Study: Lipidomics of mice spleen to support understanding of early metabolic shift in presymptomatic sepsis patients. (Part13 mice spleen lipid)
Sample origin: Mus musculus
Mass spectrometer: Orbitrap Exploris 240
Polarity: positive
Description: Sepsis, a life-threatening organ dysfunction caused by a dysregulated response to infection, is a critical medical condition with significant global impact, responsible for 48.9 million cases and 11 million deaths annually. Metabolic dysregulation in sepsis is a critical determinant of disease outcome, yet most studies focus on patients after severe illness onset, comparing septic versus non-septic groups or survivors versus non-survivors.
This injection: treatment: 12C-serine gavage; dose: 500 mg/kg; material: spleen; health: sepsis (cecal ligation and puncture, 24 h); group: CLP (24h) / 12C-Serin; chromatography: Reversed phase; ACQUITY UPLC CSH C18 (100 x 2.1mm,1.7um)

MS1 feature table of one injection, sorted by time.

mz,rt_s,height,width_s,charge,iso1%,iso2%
280.263,60,2.7e5,3,-,-,-
567.034,60,2.4e5,5,-,-,-
424.363,60,2.3e5,8,1,34,-
834.578,61,2.0e6,3,1,54,-
850.542,61,1.8e6,5,1,55,17
442.295,61,8.0e5,3,-,-,-
305.168,61,7.8e5,3,-,-,-
521.657,61,3.6e5,6,-,-,-
369.206,61,3.4e5,3,-,-,-
620.358,61,3.3e5,3,-,-,-
309.242,61,3.2e5,3,-,-,-
291.231,61,2.3e5,2,-,-,-
408.368,61,2.3e5,3,-,-,-
352.306,61,6.9e5,9,-,-,-
633.351,61,4.9e5,3,-,-,-
507.369,61,2.5e5,3,-,-,-
396.311,61,2.3e5,3,-,-,-
590.322,62,1.2e6,5,-,-,-
224.128,62,1.0e6,83,-,-,-
293.211,62,5.0e5,3,-,-,-
430.405,62,4.9e5,5,-,-,-
325.237,62,4.6e5,3,-,-,-
485.356,62,3.5e5,4,-,-,-
416.337,63,1.8e6,4,-,-,-
628.292,63,1.1e6,4,-,-,-
277.216,63,9.9e5,3,-,-,-
516.306,63,7.5e5,3,-,-,-
682.291,63,6.7e5,3,-,-,-
521.992,63,5.7e5,7,-,-,-
395.277,63,5.7e5,2,-,-,-
654.297,63,4.9e5,2,-,-,-
1110.657,63,4.7e5,4,-,-,-
385.274,63,4.4e5,3,-,-,-
373.295,63,3.9e5,11,-,-,-
522.326,63,2.6e5,5,-,-,-
398.326,63,1.4e6,5,1,38,-
781.982,63,8.5e5,7,2,112,-
548.274,63,4.4e5,3,-,-,-
203.086,64,1.4e6,6,-,-,-
227.448,64,2.7e5,7,-,-,-
